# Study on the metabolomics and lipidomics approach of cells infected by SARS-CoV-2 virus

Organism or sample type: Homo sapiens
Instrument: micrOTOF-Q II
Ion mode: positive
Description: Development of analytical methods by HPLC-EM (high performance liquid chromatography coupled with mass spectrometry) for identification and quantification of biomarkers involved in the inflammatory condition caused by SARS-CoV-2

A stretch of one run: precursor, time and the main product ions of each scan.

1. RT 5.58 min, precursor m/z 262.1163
91.0454 / 38.7%
108.0419 / 27.0%
109.0382 / 24.1%
129.9231 / 4.4%
130.0470 / 100.0%
248.8366 / 12.4%

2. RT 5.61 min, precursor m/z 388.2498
97.0616 / 1.7%
103.0314 / 1.3%
109.0704 / 3.7%
121.0782 / 1.4%
123.0713 / 1.2%
133.0891 / 20.4%
253.1111 / 1.4%
265.1579 / 1.2%
268.0926 / 1.3%
271.1935 / 2.2%
283.1737 / 8.3%
309.1791 / 1.7%
310.1962 / 1.3%
311.0358 / 1.2%
327.2028 / 8.7%
328.2016 / 3.5%
341.9958 / 1.2%
353.1995 / 4.1%
371.2245 / 100.0%
372.0574 / 1.4%
372.2300 / 26.0%
373.2430 / 4.1%

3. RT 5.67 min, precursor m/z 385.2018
91.0495 / 8.7%
94.0589 / 8.2%
97.0027 / 10.1%
97.0518 / 15.0%
99.0795 / 12.8%
103.0307 / 40.3%
104.0559 / 9.4%
109.0614 / 20.0%
112.1038 / 11.1%
133.0832 / 34.3%
147.0735 / 8.5%
161.1060 / 9.2%
175.1064 / 11.8%
265.1572 / 5.8%
271.1895 / 8.2%
309.1942 / 7.2%
323.9845 / 13.8%
329.0211 / 7.5%
347.0286 / 22.0%
363.1161 / 10.9%
371.2257 / 100.0%
371.3629 / 6.5%

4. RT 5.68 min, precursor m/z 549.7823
93.0355 / 5.9%
110.0691 / 100.0%
118.0550 / 3.9%
120.0341 / 6.5%
131.0817 / 6.2%
159.0876 / 4.3%
296.1427 / 16.5%
306.1233 / 4.0%
316.1294 / 4.8%
324.1427 / 32.7%
325.1401 / 8.4%
328.1272 / 10.1%
344.0069 / 4.4%
346.0014 / 30.1%
347.0172 / 7.5%
397.1703 / 4.1%
409.1899 / 4.4%
453.1891 / 8.3%
485.0968 / 3.5%
531.2435 / 3.8%
540.3326 / 3.7%
540.8157 / 4.4%

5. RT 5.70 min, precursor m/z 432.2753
117.0637 / 1.3%
131.0604 / 1.8%
133.0850 / 17.2%
134.0852 / 2.7%
266.0238 / 1.2%
275.9055 / 1.1%
283.1764 / 5.2%
309.1901 / 2.5%
311.2843 / 1.3%
317.0563 / 1.5%
327.1960 / 5.5%
328.1992 / 1.5%
353.2187 / 2.9%
371.2306 / 14.9%
397.2392 / 2.3%
402.2487 / 1.4%
412.2354 / 1.1%
415.0884 / 1.2%
415.2542 / 100.0%
416.2552 / 12.0%
417.2496 / 2.7%
432.2729 / 3.3%

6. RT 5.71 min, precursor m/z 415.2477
103.0367 / 70.3%
110.0625 / 25.2%
112.0463 / 19.4%
124.9952 / 34.2%
126.0027 / 21.3%
133.0915 / 100.0%
134.0846 / 18.1%
170.1248 / 21.9%
196.0512 / 32.9%
280.1457 / 23.9%
283.1577 / 23.9%
324.1624 / 25.8%
325.0788 / 18.7%
325.8221 / 26.4%
327.1896 / 39.4%
339.0289 / 19.4%
342.0257 / 29.7%
346.0023 / 24.5%
353.1724 / 26.4%
371.1861 / 19.4%
375.1801 / 44.5%
399.1748 / 49.7%

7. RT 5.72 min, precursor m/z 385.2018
95.0734 / 11.0%
97.0560 / 38.3%
103.0411 / 48.2%
109.0639 / 25.5%
120.0878 / 14.9%
130.0836 / 12.1%
138.0872 / 18.1%
147.0622 / 12.1%
250.0773 / 13.1%
271.2189 / 12.8%
273.0491 / 15.6%
280.9581 / 11.0%
283.1829 / 12.4%
296.1619 / 12.1%
300.2080 / 11.7%
308.1968 / 13.5%
322.0128 / 10.6%
327.2041 / 11.3%
342.1605 / 12.8%
345.0487 / 12.4%
367.7277 / 15.6%
371.2178 / 100.0%

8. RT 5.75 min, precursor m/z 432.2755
89.0531 / 3.1%
131.0707 / 1.7%
132.0687 / 1.3%
133.0834 / 20.2%
134.0909 / 1.8%
139.0896 / 1.3%
178.1139 / 1.3%
252.1768 / 1.4%
265.1657 / 2.5%
276.1381 / 1.1%
283.1832 / 2.6%
309.1880 / 1.5%
327.1981 / 12.0%
350.9005 / 1.2%
371.2302 / 17.0%
397.2497 / 3.2%
397.3759 / 1.3%
415.0452 / 1.2%
415.2499 / 100.0%
416.2575 / 19.2%
417.2587 / 3.3%
432.2692 / 2.1%

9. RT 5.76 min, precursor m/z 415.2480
89.0696 / 4.3%
98.9946 / 3.3%
103.0362 / 100.0%
104.0556 / 5.0%
133.1104 / 3.7%
139.0183 / 3.6%
163.0896 / 4.8%
177.0916 / 4.9%
277.0568 / 3.5%
279.1358 / 4.2%
295.1576 / 3.7%
301.9979 / 3.6%
309.1563 / 3.6%
319.9774 / 4.5%
323.1710 / 10.8%
328.2153 / 3.9%
335.1816 / 4.9%
341.1794 / 8.6%
353.1825 / 17.9%
354.1802 / 6.2%
365.0267 / 4.6%
377.2180 / 4.3%

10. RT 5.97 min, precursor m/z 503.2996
103.0380 / 100.0%
126.0971 / 15.9%
129.1228 / 16.3%
133.0850 / 62.6%
265.1642 / 22.4%
279.1467 / 43.9%
283.1553 / 31.7%
302.0246 / 26.4%
323.1814 / 20.7%
326.0810 / 24.8%
327.1885 / 24.4%
346.0105 / 54.5%
363.7213 / 22.4%
367.2090 / 18.7%
383.2291 / 38.2%
384.2827 / 21.9%
415.2723 / 17.5%
441.2158 / 21.5%
450.0269 / 18.3%
487.2386 / 39.8%
488.2522 / 29.7%
503.2949 / 69.1%

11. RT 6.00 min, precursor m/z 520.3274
89.0522 / 1.9%
103.0367 / 2.7%
131.0664 / 3.9%
133.0827 / 17.0%
283.1743 / 6.0%
309.1949 / 5.3%
324.0600 / 2.1%
327.2029 / 3.9%
344.1338 / 3.4%
346.0084 / 2.3%
353.2113 / 6.3%
371.2159 / 4.4%
397.2455 / 3.9%
415.2468 / 2.5%
416.2629 / 2.1%
459.2862 / 6.5%
460.2758 / 2.3%
485.2917 / 1.7%
503.3071 / 100.0%
504.3101 / 23.5%
505.3116 / 9.3%
520.3286 / 18.2%

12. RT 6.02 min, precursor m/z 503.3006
103.0358 / 100.0%
104.0677 / 3.6%
117.0898 / 4.1%
133.0842 / 10.4%
147.0644 / 5.5%
177.1071 / 6.1%
279.1501 / 10.4%
295.1737 / 3.8%
321.1313 / 3.8%
324.1719 / 4.5%
327.0831 / 4.0%
347.2006 / 3.9%
367.1870 / 3.8%
383.2344 / 6.8%
411.2065 / 5.4%
429.2232 / 5.3%
430.2718 / 3.7%
441.2208 / 21.8%
442.2504 / 5.3%
459.2690 / 4.7%
487.2391 / 11.1%
488.2599 / 4.1%

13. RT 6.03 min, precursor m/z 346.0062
97.0687 / 25.5%
97.9637 / 5.3%
99.0889 / 11.6%
100.1056 / 7.6%
100.9472 / 14.2%
109.0557 / 5.6%
111.0853 / 19.6%
112.0983 / 50.1%
113.1142 / 13.5%
116.9769 / 7.4%
143.0470 / 5.6%
258.0312 / 11.3%
271.0017 / 35.3%
271.1378 / 6.9%
272.0095 / 7.5%
273.0078 / 59.4%
302.0139 / 100.0%
303.0258 / 21.9%
304.0355 / 5.9%
313.1600 / 6.5%
344.1077 / 10.9%
344.2137 / 24.3%

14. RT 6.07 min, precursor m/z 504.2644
97.0760 / 2.9%
99.0514 / 2.5%
103.0365 / 100.0%
104.0411 / 4.1%
147.0551 / 2.7%
279.1443 / 9.1%
295.1728 / 4.5%
297.1511 / 4.4%
313.1823 / 3.2%
323.1773 / 6.2%
337.2072 / 2.6%
367.2078 / 3.3%
383.2373 / 6.2%
385.2016 / 5.0%
386.2172 / 2.7%
429.2197 / 3.8%
441.2318 / 17.8%
442.2228 / 3.4%
487.2397 / 20.9%
488.2304 / 3.4%
489.2269 / 2.6%
504.2650 / 9.9%

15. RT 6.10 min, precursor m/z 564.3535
110.0698 / 2.3%
133.0839 / 11.5%
265.1627 / 3.4%
267.1651 / 1.9%
283.1754 / 3.2%
309.1916 / 6.5%
311.2022 / 2.0%
327.1963 / 5.6%
353.2224 / 7.3%
371.2348 / 3.5%
397.2393 / 3.2%
415.2390 / 4.6%
441.2534 / 2.2%
459.2686 / 6.1%
485.2790 / 2.1%
503.3016 / 6.6%
504.3030 / 4.4%
547.3321 / 100.0%
548.1122 / 1.7%
548.3325 / 27.3%
549.3382 / 6.0%
564.3560 / 32.6%

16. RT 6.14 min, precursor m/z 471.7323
93.0414 / 8.6%
103.0361 / 5.9%
110.0676 / 100.0%
118.0593 / 6.2%
126.0510 / 5.5%
130.0676 / 6.0%
155.1013 / 3.9%
159.0836 / 5.9%
285.1297 / 7.4%
289.1153 / 5.9%
296.1401 / 9.8%
297.1299 / 10.4%
299.1021 / 5.5%
306.1179 / 10.4%
324.1465 / 42.0%
328.1265 / 10.1%
383.1701 / 5.9%
383.6793 / 4.6%
386.1274 / 5.4%
393.1893 / 5.0%
435.1624 / 7.4%
453.1763 / 4.8%

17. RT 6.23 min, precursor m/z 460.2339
95.0518 / 7.8%
97.0683 / 5.9%
99.0401 / 13.3%
103.0349 / 100.0%
110.0721 / 5.5%
148.0648 / 7.4%
263.1402 / 5.5%
279.1446 / 10.7%
291.1373 / 6.9%
295.1758 / 9.2%
302.0085 / 20.2%
323.1653 / 14.4%
324.1563 / 4.9%
339.2040 / 10.5%
346.0153 / 32.6%
347.0094 / 10.4%
350.1470 / 5.9%
367.1942 / 7.8%
397.2005 / 26.1%
402.1162 / 6.3%
443.2105 / 27.1%
453.9667 / 6.5%

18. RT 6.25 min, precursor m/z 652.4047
84.0730 / 3.7%
110.0727 / 11.6%
113.0556 / 3.8%
293.0978 / 10.8%
342.6797 / 3.8%
343.2077 / 4.1%
353.2233 / 6.8%
363.2101 / 4.4%
391.2648 / 4.2%
397.2398 / 9.0%
397.3401 / 4.3%
398.2370 / 3.8%
441.2683 / 6.1%
464.2200 / 3.7%
509.9666 / 3.8%
577.7638 / 4.4%
591.3500 / 5.3%
592.3303 / 4.6%
635.3809 / 100.0%
636.3913 / 27.8%
637.3910 / 7.8%
649.3799 / 6.7%

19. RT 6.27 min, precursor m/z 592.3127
103.0356 / 100.0%
104.0413 / 15.0%
119.0654 / 8.7%
133.0831 / 7.2%
141.0190 / 7.4%
147.0576 / 8.1%
269.1828 / 7.1%
276.1678 / 7.1%
279.1255 / 7.4%
309.0281 / 9.2%
323.1677 / 16.1%
341.1828 / 14.8%
367.2038 / 9.7%
411.2212 / 9.8%
440.0786 / 7.7%
471.2984 / 7.4%
473.2528 / 9.3%
529.2723 / 39.1%
530.2877 / 8.4%
575.2960 / 54.2%
576.2899 / 14.0%
592.3139 / 64.1%

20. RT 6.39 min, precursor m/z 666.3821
74.0899 / 17.1%
98.0555 / 15.4%
160.0513 / 22.8%
302.0379 / 18.4%
303.1361 / 16.7%
308.0425 / 15.4%
315.0951 / 21.5%
317.0741 / 18.4%
318.0795 / 15.4%
319.0551 / 15.8%
327.2274 / 17.5%
406.1864 / 18.0%
411.2318 / 18.4%
429.2324 / 17.5%
454.9233 / 36.0%
456.2211 / 19.7%
458.2784 / 15.4%
530.8959 / 17.1%
626.5380 / 16.7%
649.3505 / 61.9%
650.3583 / 92.1%
666.3879 / 100.0%

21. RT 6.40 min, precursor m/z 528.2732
110.0703 / 100.0%
120.0772 / 8.3%
132.0991 / 12.6%
223.1424 / 6.8%
288.1808 / 6.6%
318.1545 / 8.6%
324.1361 / 6.6%
333.2395 / 8.1%
383.6914 / 6.8%
386.1571 / 8.7%
394.1698 / 6.6%
397.6923 / 7.4%
399.1870 / 16.5%
406.1908 / 7.4%
408.6933 / 7.2%
433.2635 / 7.2%
437.2277 / 17.1%
438.2340 / 7.8%
440.2260 / 8.4%
453.7111 / 13.1%
481.1848 / 10.2%
507.7439 / 7.7%

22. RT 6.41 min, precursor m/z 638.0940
88.0310 / 2.8%
103.0366 / 7.7%
113.1222 / 2.6%
114.0612 / 3.7%
132.0639 / 18.2%
133.0740 / 4.8%
160.0550 / 4.0%
293.0970 / 100.0%
294.1029 / 16.5%
295.0982 / 3.3%
304.0320 / 2.2%
305.1311 / 2.8%
323.1676 / 4.3%
333.6607 / 2.4%
347.0168 / 6.6%
349.0133 / 2.1%
357.1364 / 2.1%
397.2566 / 2.4%
544.3203 / 2.1%
619.3163 / 7.3%
620.3173 / 2.9%
636.3411 / 17.2%

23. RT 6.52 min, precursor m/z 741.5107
110.0711 / 76.4%
115.0823 / 13.4%
120.0778 / 100.0%
129.0968 / 25.7%
283.1102 / 11.9%
284.0816 / 16.6%
321.1484 / 27.3%
338.1702 / 22.9%
343.1879 / 34.0%
343.7023 / 14.0%
345.1811 / 12.4%
348.1554 / 11.2%
379.2069 / 18.6%
381.1558 / 14.1%
390.1445 / 13.0%
451.2659 / 21.0%
452.2432 / 40.2%
538.3074 / 66.3%
539.3038 / 32.4%
633.2172 / 14.4%
685.3617 / 95.6%
686.3682 / 32.3%

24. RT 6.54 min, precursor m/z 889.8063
120.0881 / 37.9%
255.9539 / 31.1%
287.1894 / 33.0%
293.1144 / 100.0%
300.1295 / 35.0%
351.1353 / 26.2%
413.2392 / 23.3%
478.2647 / 21.4%
504.2682 / 32.0%
510.4802 / 17.5%
515.2144 / 48.5%
539.8943 / 25.2%
627.8986 / 24.3%
631.0171 / 26.2%
656.8731 / 19.4%
711.0280 / 29.1%
753.8094 / 20.4%
758.1730 / 23.3%
763.0328 / 26.2%
783.3997 / 24.3%
857.4619 / 30.1%
871.0196 / 35.9%

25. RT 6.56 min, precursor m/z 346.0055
84.9518 / 5.7%
91.9408 / 5.7%
95.0014 / 5.7%
97.0726 / 28.9%
99.0890 / 14.1%
108.0473 / 9.5%
110.0607 / 5.1%
111.0996 / 11.2%
112.0954 / 53.0%
117.9553 / 5.1%
119.0584 / 6.0%
131.0518 / 5.7%
143.0759 / 6.0%
159.9706 / 5.8%
218.0257 / 5.7%
233.0405 / 5.3%
258.0215 / 16.0%
279.0591 / 6.0%
302.0194 / 100.0%
303.0186 / 12.8%
327.1548 / 8.2%
344.0965 / 15.4%

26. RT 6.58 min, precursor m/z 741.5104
102.0589 / 11.0%
103.0506 / 20.0%
110.0694 / 69.9%
120.0793 / 100.0%
136.0716 / 14.4%
315.1232 / 11.5%
321.1591 / 13.5%
325.1962 / 14.5%
338.1737 / 22.0%
341.1596 / 10.5%
343.1856 / 32.5%
343.6839 / 21.4%
354.1299 / 11.3%
355.1115 / 12.7%
381.1526 / 23.5%
451.2736 / 23.8%
452.2513 / 14.1%
478.1962 / 10.5%
538.2988 / 89.1%
539.3016 / 24.9%
685.3554 / 46.4%
686.3447 / 22.7%

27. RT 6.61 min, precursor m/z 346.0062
97.0711 / 21.7%
98.0655 / 14.3%
110.9956 / 14.3%
111.0872 / 19.1%
112.0996 / 99.0%
113.0976 / 29.3%
113.9627 / 19.9%
115.9724 / 19.6%
116.0614 / 11.2%
116.9830 / 10.2%
124.0373 / 14.3%
132.0605 / 11.0%
143.9942 / 16.1%
258.0211 / 74.2%
259.0509 / 12.5%
260.0112 / 16.3%
282.1427 / 17.6%
292.2042 / 10.2%
302.0210 / 100.0%
303.0311 / 30.1%
327.2020 / 14.3%
346.0022 / 38.8%

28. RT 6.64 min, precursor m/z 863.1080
299.0563 / 10.4%
324.0660 / 21.2%
325.0696 / 39.1%
326.0670 / 26.6%
342.0668 / 13.1%
343.0663 / 10.2%
346.0030 / 10.4%
361.1405 / 9.9%
368.3203 / 9.9%
450.2225 / 11.3%
457.2156 / 11.0%
491.1724 / 11.9%
499.2357 / 9.6%
518.0999 / 32.5%
519.1105 / 60.9%
520.0967 / 100.0%
520.2823 / 9.9%
521.1194 / 18.2%
562.0606 / 9.9%
624.1946 / 14.6%
722.5003 / 9.6%
809.9599 / 9.6%

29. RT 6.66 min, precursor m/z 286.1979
110.0683 / 13.6%
119.0665 / 8.9%
125.0041 / 10.7%
283.8850 / 2.6%
286.2013 / 100.0%

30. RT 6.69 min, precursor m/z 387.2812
97.0659 / 36.8%
105.0772 / 67.4%
106.0745 / 67.4%
109.0642 / 91.8%
111.0581 / 85.7%
119.1024 / 71.4%
120.1101 / 36.8%
135.1064 / 44.9%
254.1987 / 55.1%
267.1375 / 69.4%
272.1483 / 83.7%
284.0274 / 61.3%
323.8620 / 44.9%
324.0048 / 100.0%
324.1101 / 61.3%
325.0199 / 96.0%
347.1324 / 61.3%
356.0040 / 79.6%
361.3415 / 81.7%
368.0677 / 75.6%
371.3204 / 57.2%
385.3226 / 77.6%
